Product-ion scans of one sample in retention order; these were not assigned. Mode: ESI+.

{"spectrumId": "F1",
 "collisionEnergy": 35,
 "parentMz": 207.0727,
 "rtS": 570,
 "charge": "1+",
 "data": [[143.0301,1.00],[100.0248,0.40],[184.0433,0.38],[161.0407,0.31],[166.0459,0.28],[118.0352,0.16],[120.0145,0.13],[161.0474,0.08],[82.0144,0.07],[53.9049,0.06],[89.0956,0.05],[85.1224,0.05],[112.9595,0.05]]}

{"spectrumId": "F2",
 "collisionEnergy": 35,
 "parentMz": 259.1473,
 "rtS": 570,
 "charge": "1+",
 "data": [[212.9763,1.00],[235.9923,0.73],[216.0328,0.44],[216.0460,0.18],[231.1742,0.11],[254.0033,0.09],[217.1584,0.09],[156.8811,0.08],[63.9391,0.07],[54.0402,0.07],[72.0349,0.07],[95.0448,0.07],[72.0171,0.06],[109.0863,0.06]]}

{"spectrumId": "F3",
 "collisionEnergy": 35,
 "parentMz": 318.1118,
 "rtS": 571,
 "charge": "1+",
 "data": [[313.1066,1.00],[295.0960,0.90],[290.0904,0.77],[248.0438,0.56],[215.0156,0.40],[318.1122,0.32],[254.0331,0.28],[270.0644,0.25],[272.0800,0.20],[288.0749,0.19],[230.0334,0.19],[219.0171,0.14],[272.0438,0.12],[268.0491,0.09],[286.0601,0.07],[201.0069,0.07],[128.0558,0.06],[293.0794,0.06],[294.9250,0.06],[253.0488,0.04],[160.0554,0.04],[77.9072,0.03],[251.9886,0.03],[222.8331,0.03],[69.0325,0.03],[234.0285,0.03],[99.9862,0.03],[209.1116,0.03]]}

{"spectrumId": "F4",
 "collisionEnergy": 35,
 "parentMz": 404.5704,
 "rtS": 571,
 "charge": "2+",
 "data": [[136.0621,1.00],[217.4646,0.16],[381.0457,0.15],[559.0479,0.09],[226.0250,0.07],[217.4773,0.07],[479.0829,0.06],[363.0338,0.06],[81.0342,0.05],[570.4506,0.05],[381.8788,0.05],[781.6725,0.04],[60.9139,0.04],[382.0484,0.04],[262.0255,0.04],[74.6457,0.03],[94.7161,0.03],[63.3819,0.03],[179.1868,0.03],[199.2845,0.03],[77.2282,0.03]]}

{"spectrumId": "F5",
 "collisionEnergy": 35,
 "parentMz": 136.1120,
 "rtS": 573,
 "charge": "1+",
 "data": [[136.1121,1.00],[121.0888,0.02]]}

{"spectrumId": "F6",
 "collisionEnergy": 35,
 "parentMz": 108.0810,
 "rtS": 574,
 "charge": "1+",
 "data": [[108.0812,1.00],[57.9050,0.01],[55.9627,0.01]]}

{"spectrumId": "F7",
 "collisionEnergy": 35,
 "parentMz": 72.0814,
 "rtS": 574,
 "data": [[72.0815,1.00],[55.0550,0.12],[57.0581,0.04]]}

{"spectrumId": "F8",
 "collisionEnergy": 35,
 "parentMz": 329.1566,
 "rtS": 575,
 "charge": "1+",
 "data": [[217.9712,1.00],[276.2320,0.75],[293.2584,0.59],[152.0564,0.42],[302.9244,0.27],[311.2696,0.24],[276.9455,0.24],[212.7559,0.16],[78.0901,0.14]]}

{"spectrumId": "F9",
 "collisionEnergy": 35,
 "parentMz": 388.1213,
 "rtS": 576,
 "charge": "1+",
 "data": [[210.0473,1.00],[233.0631,0.76],[228.0577,0.55],[365.1055,0.45],[152.0567,0.27],[215.2309,0.25],[251.0736,0.23],[342.0897,0.20],[324.0788,0.20],[276.0578,0.19],[294.0680,0.16],[264.0580,0.16],[256.0791,0.11],[388.1212,0.09],[192.0369,0.09],[347.0948,0.07],[252.0578,0.07],[246.0474,0.06],[266.0738,0.06],[301.9766,0.05],[215.2182,0.05],[294.9436,0.04],[234.0472,0.04],[248.0632,0.03],[359.0931,0.03],[383.1158,0.03],[160.0285,0.03],[275.9021,0.03],[285.8665,0.03],[256.0069,0.03],[66.0505,0.03],[261.1436,0.02]]}

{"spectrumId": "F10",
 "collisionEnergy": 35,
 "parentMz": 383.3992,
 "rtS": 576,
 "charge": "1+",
 "data": [[193.1337,1.00],[172.8619,0.44],[241.2074,0.44],[160.0900,0.39],[288.3481,0.39],[216.2542,0.36],[159.9454,0.36],[139.1702,0.35],[71.9826,0.33]]}

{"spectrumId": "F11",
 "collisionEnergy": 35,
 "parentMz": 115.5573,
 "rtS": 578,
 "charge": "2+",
 "data": [[72.0815,1.00],[70.0659,0.11],[98.0968,0.11],[55.0551,0.09],[73.0848,0.06],[92.9486,0.06],[74.9382,0.05],[110.9589,0.02],[98.0605,0.02],[226.9274,0.02],[136.6794,0.02],[110.3372,0.02],[204.9391,0.02],[137.7564,0.01],[170.2471,0.01],[138.6208,0.01],[183.9294,0.01],[133.9752,0.01],[59.0933,0.01],[56.9656,0.01],[65.7782,0.01],[151.4844,0.01],[52.0818,0.01],[63.1240,0.01],[69.5084,0.01],[80.1569,0.01]]}

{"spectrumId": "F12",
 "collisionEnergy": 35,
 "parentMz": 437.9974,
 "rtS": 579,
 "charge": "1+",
 "data": [[274.9598,1.00],[89.0603,0.90],[239.1489,0.72],[226.9614,0.58],[318.2688,0.54],[184.1064,0.53],[250.0558,0.52],[315.9003,0.48],[66.0514,0.47],[115.9078,0.46],[56.9280,0.44]]}

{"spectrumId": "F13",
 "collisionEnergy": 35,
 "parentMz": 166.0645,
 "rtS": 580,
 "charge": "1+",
 "data": [[143.0302,1.00],[102.0224,0.96],[100.0248,0.82],[120.0327,0.66],[118.0352,0.48],[120.0144,0.31],[161.0408,0.29],[82.0144,0.21],[84.0119,0.15],[125.0381,0.14],[143.0483,0.14],[138.0248,0.10],[123.0406,0.07],[125.0199,0.05],[141.0508,0.04],[138.0430,0.04],[101.0256,0.04],[119.0360,0.03],[76.0250,0.03],[58.0146,0.02],[149.0237,0.01]]}

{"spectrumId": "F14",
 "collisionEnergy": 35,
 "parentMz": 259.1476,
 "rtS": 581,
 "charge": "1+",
 "data": [[212.9763,1.00],[235.9921,0.82],[217.1587,0.12],[183.1169,0.10],[123.1319,0.08],[98.0480,0.08],[65.9136,0.08],[114.0057,0.07]]}

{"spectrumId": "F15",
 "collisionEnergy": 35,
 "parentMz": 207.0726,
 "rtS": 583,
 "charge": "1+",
 "data": [[143.0303,1.00],[100.0247,0.31],[184.0438,0.30],[161.0405,0.28],[166.0463,0.21],[118.0353,0.20],[207.0689,0.12],[73.0290,0.10],[120.0145,0.09],[198.9710,0.06],[114.8946,0.05],[93.8647,0.05],[119.0193,0.05],[172.1210,0.05],[128.9286,0.04],[50.9990,0.04],[50.9008,0.04]]}

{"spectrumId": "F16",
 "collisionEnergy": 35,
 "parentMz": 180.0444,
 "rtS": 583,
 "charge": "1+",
 "data": [[153.0094,1.00],[134.9989,0.88],[176.0255,0.55],[158.0149,0.40],[116.9887,0.05],[140.0044,0.01],[100.0248,0.01],[155.0135,0.01],[56.9655,0.01]]}

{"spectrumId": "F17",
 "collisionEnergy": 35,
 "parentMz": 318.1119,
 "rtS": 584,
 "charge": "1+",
 "data": [[313.1067,1.00],[290.0905,0.75],[295.0960,0.66],[248.0436,0.49],[318.1125,0.31],[254.0331,0.21],[272.0803,0.19],[288.0749,0.19],[270.0642,0.19],[230.0332,0.15],[272.0443,0.13],[219.0173,0.10],[268.0490,0.08],[286.0589,0.07],[271.0594,0.06],[201.0065,0.05],[293.0802,0.04],[216.0174,0.03],[128.0560,0.03],[277.0490,0.03],[294.9817,0.03],[223.2247,0.03],[226.9358,0.03],[294.9239,0.03],[75.0359,0.03],[145.8681,0.03],[172.9203,0.03],[284.2121,0.03],[234.0283,0.03],[166.1618,0.03],[168.0381,0.03],[68.9696,0.02],[144.1761,0.02]]}

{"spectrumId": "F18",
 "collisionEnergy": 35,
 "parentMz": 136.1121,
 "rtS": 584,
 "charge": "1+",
 "data": [[136.1122,1.00],[121.0889,0.02]]}

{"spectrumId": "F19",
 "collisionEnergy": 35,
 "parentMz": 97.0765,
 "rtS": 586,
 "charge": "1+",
 "data": [[68.0502,1.00],[97.0765,0.78],[56.0503,0.17],[70.0659,0.02]]}

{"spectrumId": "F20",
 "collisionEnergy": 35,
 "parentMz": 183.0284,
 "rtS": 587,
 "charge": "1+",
 "data": [[155.0068,1.00],[136.9964,0.79],[178.0228,0.50],[160.0122,0.36],[110.0715,0.08],[183.0281,0.07],[154.0100,0.05],[118.9862,0.05],[166.1336,0.04],[134.9988,0.02],[153.0096,0.02],[176.0255,0.02],[135.9994,0.02],[160.0621,0.01],[177.0265,0.01],[117.9812,0.01],[142.0018,0.01],[118.9905,0.01]]}

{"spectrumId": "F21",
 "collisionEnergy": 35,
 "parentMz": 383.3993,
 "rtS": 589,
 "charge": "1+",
 "data": [[193.1339,1.00],[226.9353,0.50],[188.1115,0.49],[235.2445,0.42],[269.0880,0.40],[149.8312,0.38]]}

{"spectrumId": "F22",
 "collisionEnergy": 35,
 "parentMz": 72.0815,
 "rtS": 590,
 "data": [[72.0815,1.00],[55.0550,0.12],[57.0581,0.04]]}

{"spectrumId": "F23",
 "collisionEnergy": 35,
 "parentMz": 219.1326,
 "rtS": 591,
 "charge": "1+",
 "data": [[95.0497,1.00],[141.0006,0.90],[85.0393,0.35],[105.0451,0.33],[84.9144,0.31],[196.0135,0.30],[122.9914,0.26],[78.9877,0.25]]}

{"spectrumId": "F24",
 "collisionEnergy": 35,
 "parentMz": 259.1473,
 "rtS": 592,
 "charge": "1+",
 "data": [[235.9922,1.00],[212.9763,0.90],[219.0235,0.20],[217.1585,0.12],[219.0110,0.09],[230.9871,0.06],[161.0964,0.06],[127.9542,0.05],[209.9734,0.05],[65.9430,0.05]]}

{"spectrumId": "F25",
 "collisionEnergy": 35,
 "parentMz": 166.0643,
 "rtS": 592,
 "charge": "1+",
 "data": [[143.0303,1.00],[100.0249,0.83],[102.0224,0.71],[118.0352,0.44],[120.0328,0.44],[120.0145,0.31],[161.0408,0.29],[82.0144,0.20],[84.0120,0.13],[138.0250,0.08],[125.0381,0.08],[125.0199,0.06],[123.0405,0.05],[138.0432,0.04],[141.0510,0.04],[101.0258,0.03],[76.0250,0.02],[119.0361,0.02],[58.0147,0.02]]}

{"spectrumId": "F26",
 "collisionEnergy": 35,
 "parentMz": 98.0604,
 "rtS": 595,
 "data": [[56.9656,1.00],[98.0605,0.91],[70.0658,0.30],[69.0536,0.10],[68.0503,0.06],[74.9761,0.02],[56.0503,0.02],[81.0453,0.01],[57.0536,0.01]]}

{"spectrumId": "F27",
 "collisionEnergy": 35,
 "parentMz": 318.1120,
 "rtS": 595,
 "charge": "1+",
 "data": [[313.1066,1.00],[290.0905,0.68],[295.0961,0.67],[248.0437,0.43],[318.1122,0.27],[254.0332,0.25],[270.0641,0.18],[272.0435,0.15],[272.0799,0.15],[288.0749,0.14],[230.0337,0.13],[219.0173,0.09],[268.0489,0.07],[286.0594,0.06],[293.0797,0.06],[128.0559,0.05],[201.0072,0.04],[294.9247,0.04],[270.2794,0.04],[253.0500,0.03],[226.9332,0.03],[277.0875,0.03],[308.1015,0.03],[175.0458,0.03],[69.0160,0.02],[84.8659,0.02],[50.9832,0.02],[58.9322,0.02],[69.0182,0.02],[96.0701,0.02]]}

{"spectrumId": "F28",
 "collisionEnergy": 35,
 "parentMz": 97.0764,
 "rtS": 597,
 "data": [[68.0502,1.00],[97.0764,0.68],[56.0503,0.17]]}

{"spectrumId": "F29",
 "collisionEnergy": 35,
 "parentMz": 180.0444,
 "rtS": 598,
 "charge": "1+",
 "data": [[153.0094,1.00],[134.9989,0.89],[176.0254,0.56],[158.0148,0.37],[116.9885,0.04],[155.0135,0.01]]}

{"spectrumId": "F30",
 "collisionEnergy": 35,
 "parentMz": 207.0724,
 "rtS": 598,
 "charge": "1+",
 "data": [[143.0302,1.00],[73.0291,0.58],[207.0687,0.54],[161.0405,0.33],[100.0249,0.31],[184.0442,0.24],[166.0462,0.24],[118.0351,0.19],[184.0130,0.16],[120.0147,0.14],[55.0186,0.12],[145.0496,0.10],[138.0250,0.08],[104.1021,0.06],[85.9786,0.06],[160.0454,0.06],[108.1364,0.06]]}

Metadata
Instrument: Q Exactive
This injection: material: standard mix of compounds in water; run type: standard; method: HILIC positive mode DDA; sample source: Standards; chromatography: HILIC; SeQuant ZIC- pHILIC (150 x 2.1mm,5um)
Study: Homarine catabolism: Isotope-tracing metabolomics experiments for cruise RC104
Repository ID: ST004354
